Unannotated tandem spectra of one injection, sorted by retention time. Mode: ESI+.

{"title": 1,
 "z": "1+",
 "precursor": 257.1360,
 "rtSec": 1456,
 "mz_values": [62.0179,106.0700,108.1131,120.0676,121.9391,146.8388,257.1361],
 "intensity_values": [272,314,233,240,248,243,10000]}

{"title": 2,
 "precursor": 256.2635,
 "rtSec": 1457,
 "mz_values": [59.9326,91.8714,102.0525,132.8672,215.9595,215.9719,256.2636],
 "intensity_values": [401,435,494,502,1378,1107,10000]}

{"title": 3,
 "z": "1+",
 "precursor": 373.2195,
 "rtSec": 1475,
 "mz_values": [52.8991,158.8296,218.7450,241.1590,373.2197],
 "intensity_values": [463,593,1697,606,10000]}

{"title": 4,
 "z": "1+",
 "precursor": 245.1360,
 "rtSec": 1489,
 "mz_values": [62.0649,88.0141,115.0392,221.2816,245.1364],
 "intensity_values": [514,648,836,623,10000]}

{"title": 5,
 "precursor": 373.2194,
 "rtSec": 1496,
 "mz_values": [55.9614,98.0642,140.8406,168.1187,189.8955,215.9056,373.2193],
 "intensity_values": [311,331,370,444,388,380,10000]}

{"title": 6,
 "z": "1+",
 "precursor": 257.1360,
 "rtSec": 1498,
 "mz_values": [52.9746,56.9355,57.0533,61.9374,80.9205,94.9646,101.8837,257.1360],
 "intensity_values": [161,165,152,168,189,179,186,10000]}

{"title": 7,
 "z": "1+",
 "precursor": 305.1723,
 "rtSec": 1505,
 "mz_values": [89.9449,174.8804,218.8735,295.9987,296.6841,305.1727],
 "intensity_values": [286,332,944,310,306,10000]}

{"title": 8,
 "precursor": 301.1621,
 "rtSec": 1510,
 "mz_values": [75.0654,103.9644,104.0965,122.8535,255.1566,273.6971,286.0456,301.1619],
 "intensity_values": [625,752,618,623,894,752,683,10000]}

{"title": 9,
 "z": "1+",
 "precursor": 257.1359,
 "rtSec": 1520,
 "mz_values": [67.0424,170.0094,257.1361],
 "intensity_values": [208,271,10000]}

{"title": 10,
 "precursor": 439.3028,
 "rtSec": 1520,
 "mz_values": [56.8928,77.9516,80.0981,110.1516,114.9484,125.9233,284.3212,379.2811,439.3032],
 "intensity_values": [402,445,434,524,474,565,651,1108,10000]}

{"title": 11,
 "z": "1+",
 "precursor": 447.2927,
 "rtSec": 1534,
 "mz_values": [59.0864,62.0105,82.0047,149.0235,175.1626,216.0842,447.2926],
 "intensity_values": [450,563,411,1060,432,2352,10000]}

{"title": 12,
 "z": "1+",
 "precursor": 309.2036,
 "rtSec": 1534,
 "mz_values": [59.0494,107.0387,117.0911,265.9430,309.2042],
 "intensity_values": [1740,659,1255,721,10000]}

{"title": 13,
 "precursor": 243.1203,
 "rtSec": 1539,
 "mz_values": [99.0167,105.9638,168.1928,216.2120,243.1206],
 "intensity_values": [386,354,348,1289,10000]}

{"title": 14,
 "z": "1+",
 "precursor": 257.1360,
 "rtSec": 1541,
 "mz_values": [56.9907,62.0049,106.9470,138.1759,146.9500,172.9397,228.9905,236.2434,257.1361],
 "intensity_values": [301,302,307,360,354,362,357,370,10000]}

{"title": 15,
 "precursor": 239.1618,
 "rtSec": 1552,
 "mz_values": [53.0785,81.0557,96.0892,158.0055,239.1620],
 "intensity_values": [2571,2831,2722,2888,10000]}

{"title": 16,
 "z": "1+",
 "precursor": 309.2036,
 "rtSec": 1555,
 "mz_values": [59.0494,60.9498,150.1211,227.0149,309.2040],
 "intensity_values": [1431,460,556,517,10000]}

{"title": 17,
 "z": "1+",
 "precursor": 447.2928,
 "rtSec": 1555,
 "mz_values": [73.0312,149.0236,216.0865,216.0986,304.1595,359.0285,429.0876,447.2924],
 "intensity_values": [428,1337,859,1099,626,1279,659,10000]}

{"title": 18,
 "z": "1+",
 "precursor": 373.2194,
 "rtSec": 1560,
 "mz_values": [113.1497,215.9712,215.9839,255.7116,304.1605,355.2842,373.2195],
 "intensity_values": [381,987,1150,466,500,1207,10000]}

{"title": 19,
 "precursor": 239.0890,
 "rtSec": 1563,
 "mz_values": [50.9017,97.0886,216.1876,239.0900],
 "intensity_values": [504,585,675,10000]}

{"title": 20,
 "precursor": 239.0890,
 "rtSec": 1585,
 "mz_values": [53.0302,55.9205,62.0505,79.9203,85.0962,128.8397,132.0642,141.1012,160.9817,164.1367,178.2182,214.9911,215.0039,239.0897],
 "intensity_values": [428,413,404,443,487,455,428,448,447,487,534,2446,903,10000]}

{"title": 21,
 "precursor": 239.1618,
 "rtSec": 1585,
 "mz_values": [53.9132,104.0497,224.7443,239.1622],
 "intensity_values": [2186,2856,3300,10000]}

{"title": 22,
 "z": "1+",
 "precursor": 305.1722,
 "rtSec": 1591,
 "mz_values": [223.1533,288.1366,305.1730],
 "intensity_values": [529,548,10000]}

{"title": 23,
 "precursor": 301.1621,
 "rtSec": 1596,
 "mz_values": [196.2094,218.9137,239.2523,278.7970,301.1622],
 "intensity_values": [617,2021,670,669,10000]}

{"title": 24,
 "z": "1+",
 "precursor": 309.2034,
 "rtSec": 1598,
 "mz_values": [59.0494,69.9422,117.0909,148.9605,249.2032,304.1766,309.2040],
 "intensity_values": [1644,560,657,669,585,717,10000]}

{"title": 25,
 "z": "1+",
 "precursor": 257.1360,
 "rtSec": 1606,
 "mz_values": [59.0151,60.0315,83.9126,257.1361],
 "intensity_values": [224,198,233,10000]}

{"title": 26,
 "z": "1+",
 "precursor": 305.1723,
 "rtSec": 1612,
 "mz_values": [217.1469,224.8331,232.7440,237.7278,305.1725],
 "intensity_values": [1611,574,629,684,10000]}

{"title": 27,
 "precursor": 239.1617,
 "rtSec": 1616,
 "mz_values": [51.9028,155.9076,188.8854,205.0041,213.8661,218.9938,239.1619],
 "intensity_values": [1836,2152,2201,2070,1993,5269,10000]}

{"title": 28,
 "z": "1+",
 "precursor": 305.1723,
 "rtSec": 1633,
 "mz_values": [111.0826,161.8879,219.2360,270.0771,305.1728],
 "intensity_values": [375,363,413,335,10000]}

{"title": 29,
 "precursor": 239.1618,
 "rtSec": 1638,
 "mz_values": [106.0045,114.0236,177.8828,191.1062,239.1613],
 "intensity_values": [2056,2024,2287,2434,10000]}

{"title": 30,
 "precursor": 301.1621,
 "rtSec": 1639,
 "mz_values": [95.1063,216.2334,216.2455,255.1570,301.1621],
 "intensity_values": [521,1523,960,696,10000]}

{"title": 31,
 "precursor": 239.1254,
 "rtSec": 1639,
 "mz_values": [63.9718,80.9023,129.8904,239.1262],
 "intensity_values": [3604,3432,3518,10000]}

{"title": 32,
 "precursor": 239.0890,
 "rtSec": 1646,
 "mz_values": [118.0205,156.0974,166.9790,216.2117,216.2254,239.0898],
 "intensity_values": [516,613,569,1783,1760,10000]}

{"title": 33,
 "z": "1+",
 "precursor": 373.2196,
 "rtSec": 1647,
 "mz_values": [53.9835,65.0711,105.9338,215.0857,216.0979,253.9088,268.2162,280.7540,308.7911,308.9505,373.2199],
 "intensity_values": [387,364,424,397,2094,414,436,423,450,519,10000]}

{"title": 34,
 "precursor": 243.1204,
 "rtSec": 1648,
 "mz_values": [51.0134,60.8857,223.8602,243.1206],
 "intensity_values": [380,469,507,10000]}

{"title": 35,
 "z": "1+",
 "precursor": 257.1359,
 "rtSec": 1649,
 "mz_values": [215.1869,257.1360],
 "intensity_values": [1492,10000]}

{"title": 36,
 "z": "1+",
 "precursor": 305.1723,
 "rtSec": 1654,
 "mz_values": [232.0071,253.2315,279.8553,305.1729],
 "intensity_values": [552,591,517,10000]}

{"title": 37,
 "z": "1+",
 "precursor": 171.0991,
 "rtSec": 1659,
 "mz_values": [72.0444,83.0855,89.0708,95.9675,129.9873,134.9171,151.0313,153.0909,154.0861,155.1003,171.0992],
 "intensity_values": [224,339,441,201,190,207,212,376,466,189,10000]}

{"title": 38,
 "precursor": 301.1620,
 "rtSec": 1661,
 "mz_values": [90.9729,216.2276,218.9042,218.9147,230.1944,246.7261,287.6985,301.1619],
 "intensity_values": [519,553,1231,940,559,635,588,10000]}

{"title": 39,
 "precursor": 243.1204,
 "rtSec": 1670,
 "mz_values": [50.6026,52.7046,52.8361,61.1215,66.2309,66.3017,69.4788,72.1246,99.4247,103.9521,112.2391,113.6532,135.2057,142.2229,219.4486,243.1205],
 "intensity_values": [414,455,432,455,430,483,455,433,704,467,468,551,511,552,1364,10000]}

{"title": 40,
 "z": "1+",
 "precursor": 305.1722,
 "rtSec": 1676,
 "mz_values": [51.9385,216.0105,279.0780,305.1725],
 "intensity_values": [461,2500,553,10000]}

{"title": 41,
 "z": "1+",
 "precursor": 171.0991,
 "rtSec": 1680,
 "mz_values": [62.0649,69.0701,72.0444,77.8836,83.0854,89.0708,107.0855,108.8916,115.8407,125.0962,125.1324,135.0814,141.9923,145.8691,153.0905,154.0861,171.0993],
 "intensity_values": [193,309,282,234,273,326,256,238,273,386,291,220,271,219,263,477,10000]}

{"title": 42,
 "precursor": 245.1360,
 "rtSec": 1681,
 "mz_values": [115.0394,123.0365,136.8340,200.9048,207.0549,224.2318,245.1367],
 "intensity_values": [766,634,630,681,682,721,10000]}

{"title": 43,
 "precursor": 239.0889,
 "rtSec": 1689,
 "mz_values": [58.0748,67.0712,82.9782,156.8609,161.1010,183.9646,208.0060,215.0906,215.1032,221.8975,239.0899],
 "intensity_values": [560,516,670,665,561,632,679,1420,2771,590,10000]}

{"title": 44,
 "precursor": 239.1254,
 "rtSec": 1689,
 "mz_values": [50.9223,65.8883,239.1258],
 "intensity_values": [3103,3027,10000]}

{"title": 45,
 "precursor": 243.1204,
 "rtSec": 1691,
 "mz_values": [58.0008,66.9713,91.1044,116.0160,120.8682,143.8597,170.0033,189.8732,232.8497,243.1207],
 "intensity_values": [424,513,470,455,627,555,675,597,480,10000]}

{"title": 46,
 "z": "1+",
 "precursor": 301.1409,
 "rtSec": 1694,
 "mz_values": [288.2759,301.1411],
 "intensity_values": [806,10000]}

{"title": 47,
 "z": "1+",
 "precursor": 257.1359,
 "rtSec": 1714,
 "mz_values": [87.0404,168.1434,194.9116,257.1360],
 "intensity_values": [240,230,242,10000]}

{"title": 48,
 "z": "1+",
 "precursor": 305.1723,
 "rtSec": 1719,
 "mz_values": [50.9393,53.9622,107.1258,114.9382,168.2148,171.1887,215.2529,253.7476,305.1731],
 "intensity_values": [463,471,520,528,521,578,610,535,10000]}

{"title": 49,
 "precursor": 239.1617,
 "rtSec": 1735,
 "mz_values": [50.0117,124.0345,150.0174,168.0270,206.1079,239.1625],
 "intensity_values": [2322,3183,2508,3160,2825,10000]}

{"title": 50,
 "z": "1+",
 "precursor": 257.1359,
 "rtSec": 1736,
 "mz_values": [100.8522,109.0900,184.0068,216.0639,257.1362],
 "intensity_values": [215,273,283,1190,10000]}

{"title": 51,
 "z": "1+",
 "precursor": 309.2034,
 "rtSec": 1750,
 "mz_values": [54.0591,59.0494,88.9527,90.9212,117.0910,119.1539,166.0795,174.9001,309.2033],
 "intensity_values": [607,833,697,690,789,737,638,687,10000]}

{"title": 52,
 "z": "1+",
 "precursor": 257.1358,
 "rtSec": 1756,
 "mz_values": [85.0244,257.1360],
 "intensity_values": [311,10000]}

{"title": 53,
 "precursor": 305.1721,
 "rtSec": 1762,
 "mz_values": [101.0361,305.1730],
 "intensity_values": [619,10000]}

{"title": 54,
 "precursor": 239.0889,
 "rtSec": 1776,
 "mz_values": [105.9931,202.0583,213.7984,214.2666,215.0926,215.1057,239.0899],
 "intensity_values": [605,559,677,607,1620,2527,10000]}

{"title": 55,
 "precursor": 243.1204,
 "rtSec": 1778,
 "mz_values": [55.9951,68.0932,87.1158,217.9419,226.7722,243.1205],
 "intensity_values": [416,403,393,1327,478,10000]}

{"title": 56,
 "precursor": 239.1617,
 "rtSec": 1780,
 "mz_values": [60.9097,85.1060,177.8907,239.1617],
 "intensity_values": [3258,3640,3857,10000]}

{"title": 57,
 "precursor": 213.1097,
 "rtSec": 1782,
 "mz_values": [59.0861,82.0714,141.8561,149.8583,213.1099],
 "intensity_values": [387,374,407,423,10000]}

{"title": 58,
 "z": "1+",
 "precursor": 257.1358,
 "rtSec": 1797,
 "mz_values": [102.0203,175.0620,176.9076,257.1361],
 "intensity_values": [256,269,259,10000]}

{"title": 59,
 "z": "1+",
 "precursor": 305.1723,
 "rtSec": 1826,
 "mz_values": [62.9649,64.0840,108.9543,177.1252,211.2252,224.8677,248.1996,287.2013,302.7213,305.1727],
 "intensity_values": [396,388,421,395,408,485,426,385,384,10000]}

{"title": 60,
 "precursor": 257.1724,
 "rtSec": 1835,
 "mz_values": [53.0144,90.8979,103.9103,178.8239,194.1149,217.1934,229.1319,257.1723],
 "intensity_values": [1170,1088,1150,1233,1165,4294,1373,10000]}

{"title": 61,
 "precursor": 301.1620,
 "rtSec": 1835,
 "mz_values": [50.0036,71.9332,74.0071,79.9164,159.8964,173.1970,262.7478,287.9430,301.1620],
 "intensity_values": [615,667,652,988,869,807,833,866,10000]}

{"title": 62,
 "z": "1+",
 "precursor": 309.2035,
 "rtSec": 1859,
 "mz_values": [59.0494,117.0910,279.2623,309.2038],
 "intensity_values": [1960,1040,752,10000]}

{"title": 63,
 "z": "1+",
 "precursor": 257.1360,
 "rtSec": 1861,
 "mz_values": [116.8374,145.8758,163.8152,219.9568,257.1362],
 "intensity_values": [287,306,278,463,10000]}

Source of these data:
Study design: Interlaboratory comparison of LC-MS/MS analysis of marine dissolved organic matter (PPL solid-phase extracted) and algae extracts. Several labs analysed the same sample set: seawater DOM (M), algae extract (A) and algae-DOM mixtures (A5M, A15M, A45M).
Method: laboratory 24
Run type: blank
Data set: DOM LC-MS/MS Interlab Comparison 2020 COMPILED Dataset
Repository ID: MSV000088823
